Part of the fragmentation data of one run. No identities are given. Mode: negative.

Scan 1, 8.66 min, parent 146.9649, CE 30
strong (>30%): 75.8906 78.9140 87.1098 91.9179 92.9246 93.0130 109.8796 110.8974 111.9253 132.1122

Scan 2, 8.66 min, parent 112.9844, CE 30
strong (>30%): 86.3513 99.3422 107.4107

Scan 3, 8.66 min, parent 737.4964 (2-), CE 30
strong (>30%): 279.2328 281.2489 305.2490
medium (5-30%): 152.9946 307.2634 415.2247 737.4977
weak (<5%): 217.5697 280.2358 441.2434

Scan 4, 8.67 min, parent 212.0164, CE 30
strong (>30%): 146.0965 148.1122
medium (5-30%): 92.0493 136.0427 141.0004 156.0112

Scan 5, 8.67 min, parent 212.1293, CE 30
strong (>30%): 141.0005 146.0966 148.1122
medium (5-30%): 92.0494 136.0428 156.0115

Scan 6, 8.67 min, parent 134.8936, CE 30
strong (>30%): 134.8936
weak (<5%): 86.6790 99.9244

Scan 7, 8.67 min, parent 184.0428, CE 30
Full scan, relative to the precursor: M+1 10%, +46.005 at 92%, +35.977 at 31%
strong (>30%): 184.0427
medium (5-30%): 76.9687 166.0322
weak (<5%): 94.9793 182.0277

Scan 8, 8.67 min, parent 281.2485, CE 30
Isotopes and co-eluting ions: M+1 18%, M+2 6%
strong (>30%): 281.2487
weak (<5%): 116.9717

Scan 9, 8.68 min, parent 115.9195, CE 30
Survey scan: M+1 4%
strong (>30%): 89.0131 115.9196
medium (5-30%): 99.9250

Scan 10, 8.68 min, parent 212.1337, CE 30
strong (>30%): 92.0493 146.0965 148.1122
medium (5-30%): 136.0427 141.0004 156.0113 212.1375

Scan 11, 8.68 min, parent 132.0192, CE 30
strong (>30%): 77.0134 91.0292
medium (5-30%): 82.9659

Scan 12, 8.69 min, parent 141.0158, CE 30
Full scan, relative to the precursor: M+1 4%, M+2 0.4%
strong (>30%): 75.1241 75.1385

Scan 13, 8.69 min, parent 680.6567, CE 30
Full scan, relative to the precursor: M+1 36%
strong (>30%): 94.9465 121.0959 182.0388 183.7953 199.7785 217.9871 218.0088 267.3264 277.6928

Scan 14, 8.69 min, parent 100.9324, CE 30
strong (>30%): 99.9246 100.9324
weak (<5%): 100.9525

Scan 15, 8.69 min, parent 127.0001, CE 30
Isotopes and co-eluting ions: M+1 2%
strong (>30%): 81.1023 83.3797 91.8260 113.9292

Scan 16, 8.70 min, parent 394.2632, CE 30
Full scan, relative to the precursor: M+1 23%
strong (>30%): 94.9128 105.8904 107.0141 165.1457 173.7906

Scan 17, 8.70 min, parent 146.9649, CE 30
strong (>30%): 86.7598 128.7361

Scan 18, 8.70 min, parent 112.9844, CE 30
strong (>30%): 77.5273 87.6972

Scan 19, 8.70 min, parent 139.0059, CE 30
strong (>30%): 96.9588 139.0061
weak (<5%): 124.7446

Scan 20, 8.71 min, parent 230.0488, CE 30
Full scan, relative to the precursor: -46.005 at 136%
strong (>30%): 93.7062 94.2548 96.1107 96.1178 98.6705 123.5583 184.0426 220.7205

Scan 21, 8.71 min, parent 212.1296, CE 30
strong (>30%): 141.0006 146.0965 148.1122
medium (5-30%): 92.0492 136.0427 156.0115

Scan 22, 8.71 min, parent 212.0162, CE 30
strong (>30%): 141.0004 146.0965 148.1122
medium (5-30%): 92.0493 134.0269 136.0426 156.0117

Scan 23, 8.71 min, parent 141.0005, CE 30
strong (>30%): 79.9023 84.1091 102.1246 105.9698 111.8776 124.8287 129.0781 130.0718

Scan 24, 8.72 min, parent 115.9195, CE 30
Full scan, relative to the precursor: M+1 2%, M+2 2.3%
strong (>30%): 115.9196
medium (5-30%): 89.0133 99.9245

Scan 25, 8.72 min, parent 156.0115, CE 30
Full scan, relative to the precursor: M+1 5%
strong (>30%): 92.0493 156.0116
weak (<5%): 78.9722 79.9800 83.0273 88.0029 138.8447

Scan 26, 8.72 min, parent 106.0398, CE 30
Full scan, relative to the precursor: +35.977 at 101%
strong (>30%): 106.0399
weak (<5%): 73.4412 83.0406 91.1616

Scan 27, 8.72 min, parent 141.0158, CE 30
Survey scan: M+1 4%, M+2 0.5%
strong (>30%): 73.2215 80.6030 83.8903 89.4873 103.9583 117.7911 129.0529

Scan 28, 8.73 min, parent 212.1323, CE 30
strong (>30%): 92.0493 141.0003 146.0966 148.1122
medium (5-30%): 134.0272 136.0427 156.0115

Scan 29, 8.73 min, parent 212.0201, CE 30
strong (>30%): 141.0005 146.0966 148.1122
medium (5-30%): 92.0493 134.0272 136.0425 156.0116

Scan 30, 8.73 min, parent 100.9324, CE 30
strong (>30%): 99.9246 100.9323

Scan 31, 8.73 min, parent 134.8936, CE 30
strong (>30%): 134.8936
weak (<5%): 70.0841 114.9015 128.9874

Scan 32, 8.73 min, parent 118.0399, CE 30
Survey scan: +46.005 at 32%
strong (>30%): 91.0289 118.0390
medium (5-30%): 100.9249 103.0829

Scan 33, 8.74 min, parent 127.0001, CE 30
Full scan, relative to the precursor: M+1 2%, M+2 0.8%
strong (>30%): 84.2097 87.7069 100.0845 118.7194 120.1718

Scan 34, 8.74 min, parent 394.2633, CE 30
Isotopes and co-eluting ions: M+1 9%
strong (>30%): 170.8882 217.9906 218.0117

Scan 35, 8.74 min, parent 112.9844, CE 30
strong (>30%): 84.7132 89.7058 98.8174

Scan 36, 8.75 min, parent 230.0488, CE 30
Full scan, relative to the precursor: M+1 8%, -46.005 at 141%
strong (>30%): 217.5772
medium (5-30%): 75.7985 77.1868 175.3465 213.2835 228.2225

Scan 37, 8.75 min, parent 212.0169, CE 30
strong (>30%): 146.0966 148.1122
medium (5-30%): 92.0493 136.0427 141.0005 156.0116

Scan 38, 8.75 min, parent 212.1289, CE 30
strong (>30%): 146.0966 148.1122
medium (5-30%): 92.0493 134.0271 136.0425 141.0007 156.0115

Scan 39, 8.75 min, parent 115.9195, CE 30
strong (>30%): 115.9197
medium (5-30%): 87.9939 89.0136 99.9249
weak (<5%): 86.9352

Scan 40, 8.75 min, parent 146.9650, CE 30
strong (>30%): 75.6313 79.1888 109.2976

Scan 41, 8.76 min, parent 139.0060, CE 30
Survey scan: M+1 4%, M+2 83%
strong (>30%): 96.9588 139.0058
weak (<5%): 82.1749

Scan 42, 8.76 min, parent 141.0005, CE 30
strong (>30%): 89.1530 90.6903 132.8452

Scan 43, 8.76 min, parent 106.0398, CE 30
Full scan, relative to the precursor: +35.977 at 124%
strong (>30%): 106.0399
weak (<5%): 79.4192 80.4907 87.1672 96.2067

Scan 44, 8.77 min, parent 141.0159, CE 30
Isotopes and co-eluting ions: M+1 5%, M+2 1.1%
strong (>30%): 141.0188
medium (5-30%): 75.1081 114.0084

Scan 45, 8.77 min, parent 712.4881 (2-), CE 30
strong (>30%): 253.2176 279.2330 281.2488
medium (5-30%): 152.9948 282.2524 389.2111 415.2259 417.2422
weak (<5%): 279.2644 712.4892

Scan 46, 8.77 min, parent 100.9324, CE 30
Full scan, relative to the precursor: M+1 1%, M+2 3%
strong (>30%): 99.9246 100.9324

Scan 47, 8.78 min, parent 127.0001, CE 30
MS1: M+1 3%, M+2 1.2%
strong (>30%): 92.7141

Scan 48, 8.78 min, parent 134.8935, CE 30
strong (>30%): 134.8936
weak (<5%): 99.9246

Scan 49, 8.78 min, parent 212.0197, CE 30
strong (>30%): 141.0007 146.0966 148.1122
medium (5-30%): 92.0493 134.0270 136.0428 156.0117

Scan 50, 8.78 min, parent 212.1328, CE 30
strong (>30%): 146.0966 148.1122
medium (5-30%): 92.0494 136.0425 141.0005 156.0115

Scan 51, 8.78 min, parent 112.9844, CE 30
strong (>30%): 99.8653 107.2622

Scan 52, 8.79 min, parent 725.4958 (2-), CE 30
strong (>30%): 279.2332 281.2488
medium (5-30%): 152.9947 280.2372 282.2519 415.2253 417.2442
weak (<5%): 78.9578 279.2685 725.5006

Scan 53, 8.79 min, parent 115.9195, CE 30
strong (>30%): 89.0131 115.9195
medium (5-30%): 99.9247 101.0960

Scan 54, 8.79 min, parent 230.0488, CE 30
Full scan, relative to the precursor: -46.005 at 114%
strong (>30%): 88.6825 89.3261 94.6088 183.6017 184.0432 217.9944

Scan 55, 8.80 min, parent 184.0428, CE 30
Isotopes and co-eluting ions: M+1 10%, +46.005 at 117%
strong (>30%): 184.0428
medium (5-30%): 76.9687 166.0324
weak (<5%): 78.9843 91.0132 94.9793 157.0513 164.0165 182.0274

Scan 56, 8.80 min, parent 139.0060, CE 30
strong (>30%): 96.9588 139.0058
weak (<5%): 73.7369 75.2370 75.7044 84.1144

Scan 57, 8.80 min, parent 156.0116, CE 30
strong (>30%): 92.0493 156.0115
weak (<5%): 79.9800 114.0915 129.0445

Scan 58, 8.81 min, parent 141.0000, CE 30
strong (>30%): 134.4590

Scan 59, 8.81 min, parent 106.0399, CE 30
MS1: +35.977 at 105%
strong (>30%): 106.0399
weak (<5%): 90.0084

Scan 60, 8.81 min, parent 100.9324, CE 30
strong (>30%): 100.9324
weak (<5%): 93.9365

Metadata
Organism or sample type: Homo sapiens
Acquired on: Thermo Q Exactive HF hybrid Orbitrap
This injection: treatment: fatty acid supplementation; material: iPSC-derived cardiomyocytes; genotype: HADHA mutant; method: reversed phase C18, negative mode; time: 12 days; mass range: lowmz
Title: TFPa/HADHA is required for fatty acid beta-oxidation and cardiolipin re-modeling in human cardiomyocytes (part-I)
